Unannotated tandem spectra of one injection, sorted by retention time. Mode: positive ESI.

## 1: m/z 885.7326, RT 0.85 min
productMz = [606.5022, 604.4817, 603.4744, 601.4626, 555.0964, 357.2353, 339.2260, 338.9960, 321.2144, 284.3184]
rel = [20, 32, 82, 18, 19, 25, 100, 14, 69, 15]

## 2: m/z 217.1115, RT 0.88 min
productMz = [217.1092, 215.0956, 206.7733, 200.9969, 199.9633, 199.1061, 141.9670, 132.9346, 125.9854, 119.1315]
rel = [100, 14, 16, 13, 13, 13, 19, 16, 14, 12]

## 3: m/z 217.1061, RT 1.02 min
productMz = [217.1084, 212.9159, 196.0758, 196.0173, 177.9339, 160.9223, 153.8266, 130.0790, 128.9382, 127.9666]
rel = [100, 10, 8, 10, 12, 8, 8, 14, 10, 9]

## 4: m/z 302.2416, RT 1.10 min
productMz = [266.9936, 266.1493, 238.1152, 227.8874, 225.1335, 211.0654, 185.1586, 163.1325, 161.1292, 109.1010]
rel = [87, 90, 94, 91, 93, 100, 87, 96, 91, 85]

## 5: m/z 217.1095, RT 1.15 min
productMz = [217.1094, 215.0952, 209.0821, 199.0643, 176.9563, 157.1274, 141.0797, 127.9621, 125.9898, 108.0482]
rel = [100, 14, 17, 13, 12, 13, 15, 11, 13, 17]

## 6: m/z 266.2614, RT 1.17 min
productMz = [266.2645, 256.1345, 247.2471, 245.9029, 244.1470, 189.1366, 185.0152, 165.1660, 151.1543, 126.9673]
rel = [100, 33, 50, 37, 39, 47, 34, 38, 37, 32]

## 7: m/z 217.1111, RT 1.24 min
productMz = [217.1104, 215.0923, 201.1182, 200.2025, 195.2022, 175.9760, 150.9759, 147.9945, 141.0938, 141.0702]
rel = [100, 13, 15, 15, 16, 15, 14, 14, 15, 15]

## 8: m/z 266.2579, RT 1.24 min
productMz = [249.0506, 247.2472, 171.0428, 157.1698, 140.0515, 135.0481, 110.1047, 109.1031, 107.0890, 97.0998]
rel = [30, 100, 28, 33, 33, 45, 29, 27, 62, 27]

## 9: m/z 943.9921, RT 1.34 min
productMz = [816.9838, 786.0430, 756.4076, 663.5256, 660.4550, 380.2493, 336.1822, 321.2170, 293.0914, 144.9926]
rel = [49, 43, 46, 54, 50, 44, 43, 100, 43, 46]

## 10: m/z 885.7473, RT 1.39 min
productMz = [629.1987, 605.4798, 604.4741, 603.4743, 601.8627, 357.2391, 346.3560, 339.2260, 322.2179, 321.2148]
rel = [9, 12, 41, 100, 9, 15, 9, 71, 14, 48]

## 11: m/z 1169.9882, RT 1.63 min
productMz = [985.1613, 984.1813, 886.7438, 885.7333, 604.4707, 603.4753, 561.8412, 393.0071, 339.2229, 321.2177]
rel = [20, 18, 42, 43, 27, 100, 21, 17, 54, 16]

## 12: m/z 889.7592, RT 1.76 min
productMz = [605.4843, 604.4856, 603.4783, 408.8931, 343.2238, 341.2385, 340.2320, 339.2246, 322.2185, 321.2120]
rel = [13, 33, 50, 14, 12, 20, 22, 100, 24, 40]

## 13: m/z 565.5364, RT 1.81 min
productMz = [541.7657, 529.5078, 385.2231, 283.2688, 266.2592, 265.2544, 247.2485, 224.9544, 171.1417, 93.0706]
rel = [10, 12, 10, 100, 33, 57, 16, 12, 14, 11]

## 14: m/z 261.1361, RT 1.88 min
productMz = [261.1357, 259.1588, 248.1036, 243.0946, 241.0769, 232.2528, 203.0663, 139.0740, 139.0418, 121.0255]
rel = [100, 11, 10, 10, 10, 10, 10, 11, 10, 17]

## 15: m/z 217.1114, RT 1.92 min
productMz = [217.1083, 215.0953, 214.0900, 201.1238, 201.0815, 199.0728, 187.9267, 153.1341, 145.0166, 133.8627]
rel = [100, 10, 6, 10, 7, 8, 10, 10, 7, 5]

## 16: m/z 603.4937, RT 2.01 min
productMz = [584.9969, 443.8717, 443.3666, 357.2369, 340.2342, 339.2261, 337.1820, 322.2251, 321.2152, 283.2696]
rel = [16, 18, 15, 31, 24, 50, 15, 24, 100, 15]

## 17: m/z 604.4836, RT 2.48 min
productMz = [501.2887, 424.9873, 380.2502, 368.8222, 357.2393, 340.2329, 339.2259, 322.2198, 321.2161, 124.9916]
rel = [11, 11, 13, 11, 22, 17, 100, 18, 56, 11]

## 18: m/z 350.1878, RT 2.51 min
productMz = [350.1888, 341.2556, 335.2892, 251.1329, 215.0165, 208.8032, 183.0563, 168.8570, 167.1478, 153.8586]
rel = [100, 25, 23, 23, 26, 26, 21, 19, 21, 23]

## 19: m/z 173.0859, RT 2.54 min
productMz = [171.1479, 171.0668, 165.0075, 157.0900, 156.9804, 154.9677, 139.0107, 130.0109, 127.0776, 109.1010]
rel = [61, 100, 60, 45, 44, 47, 53, 47, 47, 43]

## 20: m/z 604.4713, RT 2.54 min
productMz = [357.2361, 340.2826, 340.2310, 339.2273, 339.1425, 322.2182, 321.2171, 265.2577, 225.0947, 196.1120]
rel = [52, 18, 25, 97, 18, 30, 100, 22, 19, 17]

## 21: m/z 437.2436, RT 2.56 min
productMz = [437.2442, 379.1946, 378.2129, 377.2079, 341.1967, 321.2072, 253.9966, 218.0221, 210.0841, 131.8452]
rel = [100, 7, 8, 8, 8, 6, 7, 7, 7, 8]

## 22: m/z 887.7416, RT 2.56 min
productMz = [605.4809, 604.4781, 603.4729, 437.1692, 357.2405, 340.2314, 339.2272, 322.2208, 321.2176, 320.3667]
rel = [19, 32, 100, 11, 13, 28, 71, 17, 89, 11]

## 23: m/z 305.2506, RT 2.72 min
productMz = [303.1947, 282.2028, 281.8721, 276.0851, 264.9047, 239.0983, 205.2460, 185.0179, 155.0600, 143.0306]
rel = [91, 78, 78, 100, 86, 80, 71, 96, 83, 91]

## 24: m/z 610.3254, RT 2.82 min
productMz = [610.3305, 594.2310, 488.5543, 375.3521, 364.9819, 362.1603, 330.2170, 327.2389, 239.0645, 238.7601]
rel = [100, 42, 33, 31, 31, 32, 32, 60, 31, 62]

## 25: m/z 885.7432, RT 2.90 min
productMz = [605.4820, 604.4758, 603.4749, 601.4495, 357.2352, 340.2311, 339.2254, 338.2091, 322.2205, 321.2166]
rel = [11, 27, 100, 11, 12, 19, 78, 10, 26, 80]

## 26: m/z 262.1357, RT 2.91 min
productMz = [247.2424, 244.2402, 223.1027, 202.1405, 201.1322, 191.1276, 183.9940, 139.0380, 121.0714, 113.0628]
rel = [53, 51, 53, 51, 50, 55, 59, 100, 59, 51]

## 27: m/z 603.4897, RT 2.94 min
productMz = [540.2945, 357.2359, 340.2206, 339.2261, 338.0335, 322.2191, 321.2162, 297.1917, 249.1228, 116.8845]
rel = [9, 44, 30, 53, 10, 21, 100, 9, 9, 11]

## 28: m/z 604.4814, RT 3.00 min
productMz = [604.4758, 357.2388, 340.2303, 339.2252, 323.2515, 323.2221, 322.2243, 321.2161, 316.9546, 96.9881]
rel = [11, 28, 17, 100, 11, 15, 17, 57, 11, 11]

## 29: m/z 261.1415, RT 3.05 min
productMz = [255.0946, 245.7533, 242.0352, 240.9657, 223.0879, 217.0775, 208.7773, 202.1434, 139.0424, 123.1219]
rel = [74, 91, 74, 79, 87, 80, 88, 75, 84, 100]

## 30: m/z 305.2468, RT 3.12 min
productMz = [289.7029, 289.0973, 287.1290, 277.9488, 263.9150, 251.1297, 237.2290, 231.9407, 191.0782, 160.0605]
rel = [82, 72, 90, 100, 88, 79, 88, 89, 85, 76]

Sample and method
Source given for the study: Homo sapiens
Acquired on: maXis
Project: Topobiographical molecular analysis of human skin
